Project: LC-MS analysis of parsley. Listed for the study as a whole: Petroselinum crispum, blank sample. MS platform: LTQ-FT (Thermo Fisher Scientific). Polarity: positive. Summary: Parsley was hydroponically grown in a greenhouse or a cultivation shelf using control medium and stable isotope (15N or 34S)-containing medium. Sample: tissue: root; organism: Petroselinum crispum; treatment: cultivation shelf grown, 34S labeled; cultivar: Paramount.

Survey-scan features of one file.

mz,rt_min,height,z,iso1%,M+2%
185.707,69.97,8.6e4,-,-,-
100.867,69.97,8.6e4,-,-,-
300.882,69.97,8.0e4,-,-,-
367.392,69.97,8.0e4,-,-,-
255.143,69.97,7.9e4,3,36,-
220.548,69.97,7.8e4,-,-,-
100.833,69.97,7.7e4,-,-,-
185.256,69.97,7.7e4,-,-,-
185.368,69.97,7.6e4,-,-,-
138.005,69.97,7.1e4,-,-,-
368.056,69.97,7.0e4,-,-,-
540.087,69.97,6.9e4,-,-,-
564.981,69.97,6.8e4,-,-,-
541.047,69.97,6.8e4,-,-,-
110.873,69.97,6.7e4,-,-,-
220.948,69.97,6.5e4,-,-,-
185.144,69.97,6.5e4,-,-,-
122.616,69.97,6.4e4,-,-,-
300.928,69.97,6.4e4,-,-,-
255.539,69.97,6.3e4,-,-,-
562.891,69.97,6.0e4,-,-,-
110.833,69.97,5.9e4,-,-,-
185.708,69.97,5.8e4,-,-,-
111.197,69.97,5.8e4,-,-,-
221.188,69.97,5.8e4,-,-,-
1109.562,69.97,5.7e4,-,-,-
185.369,69.97,5.5e4,-,-,-
220.587,69.97,5.5e4,-,-,-
301.180,69.97,5.5e4,-,-,-
539.131,69.97,5.4e4,-,-,-
367.282,69.97,5.4e4,3,38,-
221.109,69.97,5.2e4,-,-,-
255.357,69.97,5.2e4,-,-,-
110.254,69.97,5.2e4,-,-,-
100.478,69.97,5.1e4,-,-,-
110.913,69.97,5.0e4,-,-,-
138.912,69.97,4.9e4,-,-,-
567.080,69.97,4.9e4,-,-,-
1105.423,69.97,4.9e4,-,-,-
538.178,69.97,4.8e4,-,-,-
186.048,69.97,4.8e4,-,-,-
138.849,69.97,4.8e4,-,-,-
185.935,69.97,4.6e4,-,-,-
567.089,69.97,4.6e4,-,-,-
185.255,69.97,4.6e4,-,-,-
110.873,69.97,4.5e4,-,-,-
558.327,69.97,4.4e4,-,-,-
183.534,69.97,4.4e4,-,-,-
569.208,69.97,4.4e4,-,-,-
546.308,69.97,4.3e4,-,-,-
255.203,69.97,4.3e4,-,-,-
300.798,69.97,4.3e4,-,-,-
368.502,69.97,4.2e4,-,-,-
220.588,69.97,4.2e4,-,-,-
183.534,69.97,4.2e4,-,-,-
137.879,69.97,4.2e4,-,-,-
300.714,69.97,4.1e4,-,-,-
185.482,69.97,4.1e4,-,-,-
255.264,69.97,4.0e4,-,-,-
566.034,69.97,4.0e4,-,-,-
568.146,69.97,3.9e4,-,-,-
1105.363,69.97,3.7e4,-,-,-
137.817,69.97,3.7e4,-,-,-
566.024,69.97,3.7e4,-,-,-
222.876,69.97,3.7e4,-,-,-
122.566,69.97,3.6e4,-,-,-
548.267,69.97,3.6e4,-,-,-
157.565,69.97,3.5e4,-,-,-
122.863,69.97,3.3e4,-,-,-
132.661,69.97,3.3e4,-,-,-
138.848,69.97,3.3e4,-,-,-
185.822,69.97,3.3e4,-,-,-
157.770,69.97,3.2e4,-,-,-
143.932,69.97,3.2e4,-,-,-
255.418,69.97,3.2e4,3,79,-
301.096,69.97,3.1e4,-,-,-
552.002,69.97,3.1e4,3,126,-
301.012,69.97,3.0e4,-,-,-
138.785,69.97,3.0e4,-,-,-
137.880,69.97,2.9e4,-,-,-
110.735,69.97,2.9e4,-,-,-
279.021,69.97,2.9e4,-,-,-
132.612,69.97,2.9e4,-,-,-
138.911,69.97,2.8e4,-,-,-
185.595,69.97,2.8e4,-,-,-
158.749,69.97,2.8e4,-,-,-
143.989,69.97,2.7e4,-,-,-
552.008,69.97,2.7e4,3,126,-
138.722,69.97,2.7e4,-,-,-
185.143,69.97,2.7e4,-,-,-
137.880,69.97,2.7e4,-,-,-
123.282,69.97,2.7e4,-,-,-
221.389,69.97,2.6e4,-,-,-
561.857,69.97,2.6e4,-,-,-
157.771,69.97,2.6e4,-,-,-
542.007,69.97,2.6e4,-,-,-
100.354,69.97,2.5e4,-,-,-
138.975,69.97,2.5e4,-,-,-
1104.424,69.97,2.4e4,-,-,-
139.039,69.97,2.4e4,-,-,-
185.483,69.97,2.4e4,-,-,-
279.790,69.97,2.4e4,-,-,-
138.381,69.97,2.4e4,-,-,-
277.392,69.97,2.3e4,-,-,-
677.020,69.97,2.3e4,-,-,-
100.520,69.97,2.1e4,-,-,-
183.656,69.97,2.1e4,-,-,-
139.103,69.97,1.9e4,-,-,-
559.360,69.97,1.9e4,-,-,-
138.004,70.00,1.2e5,-,-,-
556.187,70.00,1.0e5,-,-,-
122.813,70.00,9.8e4,-,-,-
157.974,70.00,9.5e4,-,-,-
1095.568,70.00,9.1e4,1,51,-
1111.585,70.00,9.1e4,1,58,-
548.389,70.00,7.6e4,-,-,-
100.453,70.00,7.3e4,-,-,-
369.062,70.00,7.2e4,-,-,-
122.665,70.00,7.1e4,-,-,-
157.728,70.00,7.0e4,-,-,-
548.362,70.00,6.9e4,-,-,-
221.229,70.00,6.8e4,-,-,-
557.301,70.00,6.7e4,-,-,-
547.296,70.00,6.7e4,-,-,-
276.884,70.00,6.0e4,2,39,-
157.953,70.00,5.8e4,-,-,-
138.254,70.00,5.8e4,-,-,-
184.308,70.00,5.6e4,-,-,-
1096.550,70.00,5.5e4,-,-,-
122.826,70.00,5.5e4,-,-,-
184.646,70.00,5.3e4,-,-,-
554.524,70.00,5.3e4,-,-,-
100.420,70.00,5.2e4,-,-,-
110.873,70.00,5.1e4,-,-,-
275.383,70.00,5.0e4,-,-,-
183.974,70.00,4.6e4,-,-,-
100.445,70.00,4.4e4,-,-,-
1091.658,70.00,4.4e4,-,-,-
1115.640,70.00,4.2e4,1,67,-
122.677,70.00,4.2e4,-,-,-
550.002,70.00,4.1e4,-,-,-
276.880,70.00,4.0e4,-,-,-
157.708,70.00,4.0e4,-,-,-
184.313,70.00,4.0e4,-,-,-
275.379,70.00,3.9e4,-,-,-
157.647,70.00,3.8e4,-,-,-
517.715,70.00,3.8e4,-,-,-
962.237,70.00,3.8e4,-,-,-
964.820,70.00,3.7e4,-,-,-
221.349,70.00,3.7e4,-,-,-
369.619,70.00,3.6e4,-,-,-
519.210,70.00,3.4e4,-,-,-
614.739,70.00,3.3e4,-,-,-
132.719,70.00,3.3e4,-,-,-
843.092,70.00,3.2e4,-,-,-
255.110,70.00,3.2e4,-,-,-
300.334,70.00,3.2e4,-,-,-
144.000,70.00,3.2e4,-,-,-
562.951,70.00,3.2e4,-,-,-
552.446,70.00,3.1e4,-,-,-
552.451,70.00,3.1e4,-,-,-
750.201,70.00,3.0e4,-,-,-
279.281,70.00,3.0e4,-,-,-
1109.457,70.00,3.0e4,-,-,-
138.786,70.00,2.9e4,-,-,-
100.412,70.00,2.9e4,-,-,-
132.670,70.00,2.9e4,-,-,-
220.388,70.00,2.9e4,-,-,-
144.057,70.00,2.8e4,-,-,-
279.025,70.00,2.8e4,-,-,-
366.948,70.00,2.8e4,-,-,-
254.929,70.00,2.8e4,-,-,-
967.416,70.00,2.7e4,-,-,-
516.971,70.00,2.7e4,-,-,-
184.315,70.00,2.7e4,-,-,-
1092.632,70.00,2.7e4,-,-,-
562.070,70.00,2.7e4,-,-,-
526.145,70.00,2.7e4,-,-,-
561.193,70.00,2.7e4,-,-,-
690.559,70.00,2.7e4,-,-,-
300.585,70.00,2.6e4,-,-,-
221.104,70.00,2.6e4,-,-,-
157.627,70.00,2.5e4,-,-,-
553.296,70.00,2.5e4,-,-,-
274.885,70.00,2.4e4,-,-,-
612.644,70.00,2.4e4,-,-,-
301.226,70.00,2.3e4,-,-,-
1099.562,70.00,2.3e4,-,-,-
673.217,70.00,2.3e4,-,-,-
675.748,70.00,2.3e4,-,-,-
157.853,70.00,2.3e4,-,-,-
221.102,70.00,2.2e4,-,-,-
553.300,70.00,2.2e4,-,-,-
959.669,70.00,2.2e4,-,-,-
560.319,70.00,2.2e4,-,-,-
1120.600,70.00,2.2e4,-,-,-
748.639,70.00,2.2e4,-,-,-
548.348,70.00,2.2e4,-,-,-
320.187,70.00,2.1e4,-,-,-
1124.104,70.00,2.1e4,-,-,-
